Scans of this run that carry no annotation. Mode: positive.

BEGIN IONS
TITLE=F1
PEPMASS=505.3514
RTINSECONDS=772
109.068 1
109.098 2
111.065 1
137.059 1
149.135 1
173.115 1
183.101 1
193.126 1
239.090 1
249.106 2
251.120 2
301.205 1
341.303 1
377.262 1
407.358 1
445.323 4
447.316 1
449.246 1
502.325 4
503.327 3
503.370 3
505.348 100
END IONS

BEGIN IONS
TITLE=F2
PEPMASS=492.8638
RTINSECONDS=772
109.076 47
115.114 59
117.092 92
173.152 39
181.086 42
193.083 42
201.045 42
203.178 47
214.150 53
214.981 49
231.200 45
297.164 41
365.227 44
371.245 49
429.282 55
431.350 98
432.339 57
433.325 38
434.383 53
450.308 67
491.240 51
491.310 100
END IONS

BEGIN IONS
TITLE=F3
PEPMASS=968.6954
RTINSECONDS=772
133.065 1
169.119 1
173.154 2
231.195 1
233.180 1
254.188 1
309.278 3
904.539 1
905.584 1
905.627 1
964.545 1
964.571 1
964.734 2
965.622 3
965.732 1
966.556 1
966.642 3
966.680 2
968.691 100
END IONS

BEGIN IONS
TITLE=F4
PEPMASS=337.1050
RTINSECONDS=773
108.029 4
108.055 7
109.104 8
117.070 4
121.066 5
122.058 4
134.097 15
150.094 4
168.079 4
224.128 8
227.022 4
263.133 5
266.190 20
267.194 6
276.244 5
290.222 6
292.160 6
294.162 5
303.158 4
335.138 4
335.339 7
337.106 100
END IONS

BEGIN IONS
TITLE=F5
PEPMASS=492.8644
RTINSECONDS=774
115.114 58
117.093 53
143.110 24
173.154 100
174.158 35
231.192 29
280.155 24
311.210 33
389.257 49
429.329 29
431.349 89
433.327 54
447.288 38
451.470 27
485.347 43
487.335 25
490.325 43
490.359 30
491.215 28
491.308 83
491.330 90
END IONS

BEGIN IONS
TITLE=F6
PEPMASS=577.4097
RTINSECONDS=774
397.345 100
398.351 31
519.398 6
575.413 5
577.407 6
END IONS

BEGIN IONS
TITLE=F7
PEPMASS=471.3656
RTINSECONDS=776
97.059 5
107.087 4
124.089 4
125.097 8
128.143 4
142.090 3
149.086 5
165.086 4
183.075 4
190.097 4
209.111 4
214.178 4
255.111 4
286.248 4
299.239 4
353.184 3
401.227 4
404.308 3
469.138 4
469.201 12
469.244 4
471.364 100
END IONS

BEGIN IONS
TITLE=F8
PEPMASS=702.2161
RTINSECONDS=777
167.055 15
223.064 41
225.045 27
281.052 13
285.010 30
286.010 8
299.062 73
300.062 23
301.062 11
303.020 12
341.018 10
355.070 100
356.072 28
357.070 20
359.029 58
360.033 17
361.027 8
371.098 18
373.095 10
429.089 17
430.089 9
645.431 10
END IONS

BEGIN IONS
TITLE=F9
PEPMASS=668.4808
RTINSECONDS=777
99.080 10
117.091 52
118.094 10
133.088 14
175.132 59
186.131 17
233.178 28
291.215 24
309.276 13
337.111 13
350.258 10
365.117 9
447.289 15
505.332 13
563.389 10
601.404 26
602.430 14
605.453 18
606.440 10
665.467 100
666.470 77
668.489 14
END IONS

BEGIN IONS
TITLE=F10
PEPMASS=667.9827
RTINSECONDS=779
117.092 60
133.084 12
157.122 17
175.133 73
186.123 20
215.142 19
233.173 45
291.216 29
292.222 16
371.247 11
389.251 25
429.282 17
447.296 26
505.330 23
563.376 17
601.414 16
605.440 28
606.439 17
621.416 23
664.448 11
665.461 100
666.461 49
END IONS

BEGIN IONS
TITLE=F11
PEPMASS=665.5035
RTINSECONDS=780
108.083 15
117.091 100
173.146 11
175.132 62
176.137 9
186.127 13
233.176 54
291.216 40
331.212 14
371.239 10
389.252 33
429.286 9
447.293 19
487.334 15
505.336 21
545.412 10
563.385 10
605.440 24
606.452 12
662.453 30
662.961 10
663.448 46
END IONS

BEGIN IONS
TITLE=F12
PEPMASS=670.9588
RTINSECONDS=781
117.093 11
175.135 6
186.125 6
233.175 8
244.168 3
291.215 4
313.197 4
331.211 6
371.243 6
389.253 8
447.294 10
448.293 4
505.342 8
506.340 3
563.378 6
564.389 3
601.416 3
621.414 3
622.418 3
669.360 3
669.423 3
670.960 100
END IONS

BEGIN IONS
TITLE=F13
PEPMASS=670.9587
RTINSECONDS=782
117.090 11
175.133 13
186.123 8
215.144 3
233.173 7
234.177 3
291.215 5
313.200 4
331.215 4
371.241 5
389.250 12
390.258 3
429.284 4
447.290 9
448.295 3
505.338 11
506.340 3
545.362 3
563.374 9
621.413 5
622.422 3
670.955 100
END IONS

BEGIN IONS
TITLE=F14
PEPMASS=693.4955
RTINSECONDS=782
109.099 5
117.089 4
133.082 4
204.133 4
283.262 6
309.283 8
510.391 4
513.433 10
571.432 12
572.432 4
573.441 17
574.460 9
631.433 8
632.424 6
633.463 44
634.474 16
635.433 4
635.480 7
659.424 7
690.462 6
691.472 49
693.487 100
END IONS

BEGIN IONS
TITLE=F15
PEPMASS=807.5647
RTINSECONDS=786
121.099 12
199.131 17
200.133 13
217.111 18
309.275 42
310.263 19
311.285 11
347.215 12
409.375 12
571.277 12
687.510 36
688.530 14
735.450 11
745.498 17
745.526 27
746.529 17
747.536 100
748.537 63
749.491 19
751.478 12
804.550 18
805.540 90
END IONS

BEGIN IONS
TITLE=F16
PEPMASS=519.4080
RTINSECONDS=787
115.112 24
117.090 50
151.112 23
173.153 100
174.157 22
209.081 18
231.195 23
233.176 35
273.167 17
337.104 18
349.255 15
371.241 25
389.252 20
445.313 34
461.354 23
485.347 20
487.313 23
500.214 16
505.334 22
516.366 15
517.335 17
517.381 39
END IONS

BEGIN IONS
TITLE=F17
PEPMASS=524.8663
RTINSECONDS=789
115.112 2
116.115 2
117.087 2
173.150 4
174.159 2
231.191 2
311.219 3
337.095 1
369.258 2
370.267 1
371.240 2
385.278 1
429.285 2
445.310 2
447.306 1
485.336 1
488.315 1
503.351 1
522.389 2
523.298 2
523.366 5
524.863 100
END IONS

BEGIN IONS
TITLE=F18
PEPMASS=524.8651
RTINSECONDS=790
115.113 3
117.088 1
133.082 1
173.154 4
175.162 1
231.192 3
283.175 1
312.219 1
314.203 1
319.259 1
337.105 1
371.244 2
371.286 1
389.254 1
429.288 2
465.340 1
487.317 1
505.333 2
522.386 2
522.600 1
523.323 1
524.864 100
END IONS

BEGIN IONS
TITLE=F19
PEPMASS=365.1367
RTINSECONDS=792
106.037 4
125.098 7
159.114 5
183.058 5
235.132 4
237.087 4
243.100 11
245.007 4
248.972 4
251.168 5
281.180 4
293.127 7
298.033 4
319.158 4
347.141 4
349.167 6
363.173 5
365.134 100
END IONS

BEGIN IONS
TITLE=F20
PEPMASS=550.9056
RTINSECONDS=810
115.112 49
117.092 37
157.121 8
173.154 100
174.157 7
175.131 11
185.134 9
231.196 30
233.173 13
311.220 13
313.201 6
369.265 7
371.240 9
387.279 6
389.256 7
407.303 6
429.277 15
445.315 8
485.348 10
505.336 7
543.387 6
545.370 9
END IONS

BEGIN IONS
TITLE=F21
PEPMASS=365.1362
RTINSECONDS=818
105.036 4
124.090 8
136.090 11
147.116 4
149.027 5
176.093 5
195.137 5
203.137 4
217.123 4
238.109 5
243.101 11
244.104 4
277.118 5
307.167 4
321.182 7
329.166 4
363.224 10
365.136 100
END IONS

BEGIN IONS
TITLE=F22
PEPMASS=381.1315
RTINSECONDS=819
112.077 4
113.080 4
153.096 3
157.132 3
180.111 6
200.129 3
206.121 4
210.111 4
211.155 3
234.111 5
236.133 3
266.154 3
267.125 3
295.164 4
309.139 3
336.222 5
336.257 4
337.230 4
339.065 4
379.199 6
379.267 6
381.131 100
END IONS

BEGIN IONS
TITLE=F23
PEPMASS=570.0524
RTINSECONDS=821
117.092 19
124.079 11
133.085 100
144.076 27
155.097 11
166.092 36
177.112 90
188.104 45
210.120 13
221.137 25
283.170 23
317.175 16
327.201 16
331.178 15
333.187 28
375.203 17
377.212 31
421.232 15
457.301 11
463.252 11
567.297 20
567.350 11
END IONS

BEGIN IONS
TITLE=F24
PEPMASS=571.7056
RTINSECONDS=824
117.090 15
133.084 60
144.079 16
166.088 40
177.115 100
178.115 20
188.104 37
221.136 25
283.175 27
289.160 16
317.171 38
333.191 25
377.215 23
419.231 17
421.240 18
427.305 14
455.330 15
485.340 20
569.315 49
569.375 19
569.436 35
569.871 15
END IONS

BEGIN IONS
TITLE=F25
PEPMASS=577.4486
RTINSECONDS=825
115.076 10
115.112 46
117.091 20
118.094 6
173.118 6
173.153 100
175.132 25
185.136 9
231.195 26
233.175 18
289.233 7
311.223 6
317.175 8
348.276 6
369.267 6
371.245 9
407.298 8
427.300 6
429.283 11
445.315 10
485.351 6
575.410 8
END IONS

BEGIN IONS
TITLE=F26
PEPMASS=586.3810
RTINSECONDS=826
133.085 35
144.077 8
166.089 12
177.112 32
188.100 12
210.118 4
221.139 10
283.174 5
289.159 4
333.186 14
377.214 13
421.239 7
471.335 4
569.308 6
582.407 9
582.905 100
583.406 88
583.911 35
584.402 9
END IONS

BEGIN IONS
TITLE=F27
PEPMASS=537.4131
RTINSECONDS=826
197.116 1
199.128 1
255.156 11
256.159 1
282.280 1
477.359 1
535.323 1
535.388 1
537.412 100
END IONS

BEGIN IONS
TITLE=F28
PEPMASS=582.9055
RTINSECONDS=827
115.112 3
117.093 3
124.084 1
133.086 4
166.089 1
173.153 8
174.158 1
175.096 1
177.113 4
188.103 1
210.115 1
214.154 1
231.194 2
233.175 1
333.190 1
377.217 2
387.277 1
429.282 2
485.343 1
487.323 1
543.389 1
582.906 100
END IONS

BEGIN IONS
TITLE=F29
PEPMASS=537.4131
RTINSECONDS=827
197.117 1
255.157 10
256.161 1
477.367 1
479.361 1
537.414 100
END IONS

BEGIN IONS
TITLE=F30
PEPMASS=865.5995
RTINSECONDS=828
117.091 25
133.086 91
144.077 16
155.099 14
166.093 17
175.097 13
177.113 100
188.106 20
210.117 11
221.144 26
225.251 10
283.174 10
309.191 11
311.296 28
313.310 16
322.247 12
357.342 12
377.219 12
857.075 15
863.562 11
863.602 11
865.600 52
END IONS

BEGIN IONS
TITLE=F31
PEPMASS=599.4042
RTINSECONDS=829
111.120 16
117.088 16
133.086 76
144.077 32
166.090 41
177.114 100
188.103 53
199.097 12
199.127 16
210.112 11
221.138 35
232.128 17
283.177 30
313.311 11
333.188 26
375.202 21
377.214 27
419.223 21
421.235 31
596.510 12
597.291 12
597.888 13
END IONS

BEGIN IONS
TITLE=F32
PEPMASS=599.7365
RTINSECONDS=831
133.086 94
144.076 81
166.088 31
175.100 30
177.111 100
188.106 60
210.115 44
221.141 50
239.151 29
265.168 22
283.177 29
284.175 24
311.292 44
329.160 19
333.182 54
357.329 22
375.194 25
377.210 50
419.226 26
421.244 29
471.333 19
597.316 26
END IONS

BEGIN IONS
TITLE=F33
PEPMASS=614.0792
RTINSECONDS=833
117.092 15
133.087 93
166.089 30
175.095 16
177.111 100
188.103 32
210.120 15
221.137 34
239.151 13
269.275 16
289.163 13
300.236 13
311.293 30
312.304 18
333.183 16
334.193 22
377.223 15
419.218 18
441.319 13
569.316 13
582.903 15
611.338 19
END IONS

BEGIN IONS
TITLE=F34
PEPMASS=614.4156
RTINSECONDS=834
133.084 100
144.077 52
166.090 68
175.101 20
177.115 89
188.102 59
210.117 37
221.136 40
232.131 23
254.139 21
283.173 21
311.296 15
333.185 28
334.186 16
377.215 50
421.242 16
422.247 15
471.331 12
582.421 12
612.322 15
612.396 12
614.413 19
END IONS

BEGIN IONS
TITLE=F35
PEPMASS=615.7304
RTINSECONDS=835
117.092 27
133.084 99
144.075 100
166.088 74
177.112 86
178.115 29
188.105 57
210.121 62
221.139 29
232.131 40
283.176 50
311.291 44
322.238 33
333.188 40
375.196 35
377.210 60
421.244 37
441.316 37
471.327 29
569.308 41
613.340 67
613.414 39
END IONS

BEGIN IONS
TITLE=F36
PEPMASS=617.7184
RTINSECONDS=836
133.085 11
144.076 9
166.088 10
177.110 11
188.102 11
206.779 5
210.110 5
232.131 8
254.140 7
283.174 9
289.162 6
311.291 4
327.201 5
333.196 8
344.256 5
377.212 9
421.240 6
443.309 6
613.334 5
615.465 10
615.578 25
617.714 100
END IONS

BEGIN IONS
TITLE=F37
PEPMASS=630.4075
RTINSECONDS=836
102.070 31
133.086 99
144.077 27
166.087 40
175.099 28
177.112 81
188.102 79
210.118 79
221.139 36
232.130 73
254.137 22
311.300 38
333.188 44
375.205 24
377.214 72
463.250 41
569.314 26
613.338 43
628.096 39
628.435 100
628.767 26
628.905 35
END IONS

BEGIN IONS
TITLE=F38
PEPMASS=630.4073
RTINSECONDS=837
133.085 88
144.078 80
166.091 64
177.111 74
178.121 20
188.103 97
210.115 30
221.135 34
232.129 23
289.161 32
311.294 41
327.199 23
331.173 23
333.192 34
377.216 53
378.220 22
419.223 22
421.238 43
463.250 22
503.300 22
628.092 54
628.443 100
END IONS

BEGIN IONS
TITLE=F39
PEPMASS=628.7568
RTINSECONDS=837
133.087 89
144.078 46
166.089 66
173.157 13
177.114 100
188.103 52
199.095 24
210.116 23
221.139 24
232.128 25
243.114 13
254.143 16
265.163 16
283.176 45
311.294 45
333.183 32
375.194 13
377.216 49
421.242 16
427.302 19
455.336 16
613.354 13
END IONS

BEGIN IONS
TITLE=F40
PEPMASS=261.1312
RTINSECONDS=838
133.975 5
143.067 6
143.087 6
169.082 5
174.096 7
179.095 9
186.048 7
201.114 11
218.144 6
259.113 7
261.131 100
END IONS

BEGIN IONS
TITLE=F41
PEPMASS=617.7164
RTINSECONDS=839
133.087 15
166.091 11
177.112 12
188.102 11
210.118 10
221.135 8
265.163 7
283.174 6
333.187 16
365.134 8
377.213 17
419.228 7
421.241 10
551.292 7
613.346 7
615.431 15
615.476 18
615.582 24
617.718 100
END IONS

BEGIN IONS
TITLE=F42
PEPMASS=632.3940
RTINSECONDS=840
133.086 11
144.075 6
166.088 7
177.113 6
188.105 15
210.114 5
221.139 6
232.132 4
283.174 6
289.163 4
333.188 10
377.213 9
421.241 5
573.359 3
613.348 3
628.767 5
629.429 3
629.458 5
632.392 100
END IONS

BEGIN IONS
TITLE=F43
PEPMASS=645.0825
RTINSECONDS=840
133.087 88
134.090 25
144.079 46
166.090 27
177.111 91
188.102 64
210.118 56
221.136 23
232.129 41
283.177 62
311.293 100
312.302 48
327.200 29
331.178 34
333.187 48
375.195 26
377.213 38
421.237 60
479.253 26
640.066 22
642.432 28
643.445 35
END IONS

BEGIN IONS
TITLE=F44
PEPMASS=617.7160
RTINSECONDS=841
117.091 8
133.085 7
166.090 12
175.097 8
177.112 16
188.101 8
210.115 11
216.924 7
221.139 12
331.174 7
333.181 5
377.208 13
393.208 8
485.352 8
615.467 26
615.580 39
617.718 100
END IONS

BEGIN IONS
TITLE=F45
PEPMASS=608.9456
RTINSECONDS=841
115.113 41
173.152 100
174.157 52
175.135 24
185.131 45
207.135 29
231.198 40
272.832 25
295.156 34
337.103 45
371.242 31
387.271 23
429.284 41
430.281 23
470.325 31
485.347 23
601.436 23
605.436 31
606.396 88
606.898 50
607.302 29
607.381 34
END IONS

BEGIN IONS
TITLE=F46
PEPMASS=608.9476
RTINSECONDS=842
115.075 17
115.112 52
133.084 23
173.153 100
174.153 26
175.135 17
185.141 18
216.924 24
226.949 27
231.195 45
311.294 17
337.101 23
365.137 31
369.264 18
427.296 19
429.280 19
485.365 20
489.333 26
588.711 21
606.388 25
606.445 17
606.901 18
END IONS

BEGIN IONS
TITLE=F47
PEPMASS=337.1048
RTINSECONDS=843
112.075 4
132.984 7
147.101 6
203.136 4
224.125 4
291.158 4
291.252 5
298.228 4
319.089 4
335.337 9
337.104 100
END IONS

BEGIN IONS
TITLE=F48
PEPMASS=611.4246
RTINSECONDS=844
115.110 1
133.086 1
173.151 2
177.110 1
226.951 1
231.194 1
337.101 1
429.277 1
489.333 1
588.040 1
611.421 100
END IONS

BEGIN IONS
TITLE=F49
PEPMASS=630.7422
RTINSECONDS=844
133.086 54
144.076 17
166.088 27
175.096 14
177.112 38
188.103 36
210.115 23
221.138 20
254.142 32
283.171 24
311.294 21
333.192 15
375.199 16
377.212 41
421.242 25
613.335 19
628.099 81
628.434 100
628.767 63
628.907 21
628.953 36
629.090 25
END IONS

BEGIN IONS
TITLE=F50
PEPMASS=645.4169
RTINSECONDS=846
133.086 47
144.077 67
166.089 41
175.095 15
177.111 61
188.102 60
210.116 30
221.136 25
232.128 39
254.142 26
283.176 16
311.292 21
333.191 27
375.196 13
377.211 47
421.241 20
611.421 100
611.927 70
612.428 15
613.339 14
643.472 13
END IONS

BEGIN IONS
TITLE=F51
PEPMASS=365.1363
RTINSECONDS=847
105.036 4
131.007 3
147.111 4
158.964 14
162.048 5
177.033 3
179.066 3
183.067 3
226.952 5
237.108 3
243.094 10
277.158 3
287.140 3
317.213 3
321.194 3
323.124 3
362.328 2
363.128 3
363.186 5
365.132 100
END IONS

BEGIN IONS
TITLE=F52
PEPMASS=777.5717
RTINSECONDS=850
775.553 1
777.568 100
END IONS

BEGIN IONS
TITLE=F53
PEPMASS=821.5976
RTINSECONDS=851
226.952 1
819.585 1
821.594 100
END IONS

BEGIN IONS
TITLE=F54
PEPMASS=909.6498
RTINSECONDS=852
158.962 1
226.950 10
294.936 1
362.926 5
430.913 5
498.900 1
566.885 1
909.648 100
END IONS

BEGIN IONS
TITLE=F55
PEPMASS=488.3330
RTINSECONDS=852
144.080 1
158.964 2
216.919 1
217.100 1
218.916 1
226.952 1
444.352 1
445.356 1
446.350 1
481.260 2
482.283 1
485.361 2
486.358 1
488.331 100
END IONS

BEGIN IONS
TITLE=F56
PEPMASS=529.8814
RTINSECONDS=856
131.070 10
133.085 100
144.076 51
166.089 34
177.113 81
178.116 13
188.105 19
221.140 28
265.161 11
283.174 29
284.182 18
289.158 14
331.171 12
333.188 17
377.215 27
421.237 23
481.262 16
485.345 10
499.368 10
525.284 44
526.287 11
527.393 11
END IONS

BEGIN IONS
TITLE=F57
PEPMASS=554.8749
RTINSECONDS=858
117.091 1
133.083 5
144.076 7
166.092 2
177.110 8
188.101 3
221.137 1
265.161 1
283.170 3
375.202 2
377.214 4
378.215 2
417.232 1
421.234 2
463.252 1
471.341 1
486.363 1
513.364 1
525.285 4
526.289 2
553.372 2
554.872 100
END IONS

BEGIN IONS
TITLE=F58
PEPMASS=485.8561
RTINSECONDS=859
103.122 28
133.087 88
144.079 74
177.110 62
215.173 32
226.073 31
239.147 29
257.088 29
276.035 33
283.174 46
287.157 30
289.169 31
331.171 39
335.192 28
384.748 29
416.233 30
419.235 43
421.243 35
444.344 34
467.778 36
481.266 100
483.404 33
END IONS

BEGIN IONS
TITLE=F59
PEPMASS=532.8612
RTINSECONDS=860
133.088 9
144.077 4
166.089 2
177.111 6
188.099 4
210.121 2
221.143 3
239.148 2
283.177 3
327.204 2
331.175 2
333.185 2
375.196 2
377.216 3
481.267 6
507.273 2
525.288 5
526.287 2
527.270 2
529.842 3
530.353 2
532.860 100
END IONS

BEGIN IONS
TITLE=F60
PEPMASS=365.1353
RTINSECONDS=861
115.975 9
119.084 8
123.125 7
125.014 7
130.999 8
133.051 9
149.064 8
168.871 9
178.010 9
195.108 7
198.991 7
243.097 18
258.108 8
278.881 8
288.974 7
292.884 9
300.815 7
302.144 10
337.064 7
346.076 7
361.438 7
365.134 100
END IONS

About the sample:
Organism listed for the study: Colostethus panamansis
Acquired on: maXis
Run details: setting: ventral skin; extract: ethyl acetate; medium: R2A broth
Study: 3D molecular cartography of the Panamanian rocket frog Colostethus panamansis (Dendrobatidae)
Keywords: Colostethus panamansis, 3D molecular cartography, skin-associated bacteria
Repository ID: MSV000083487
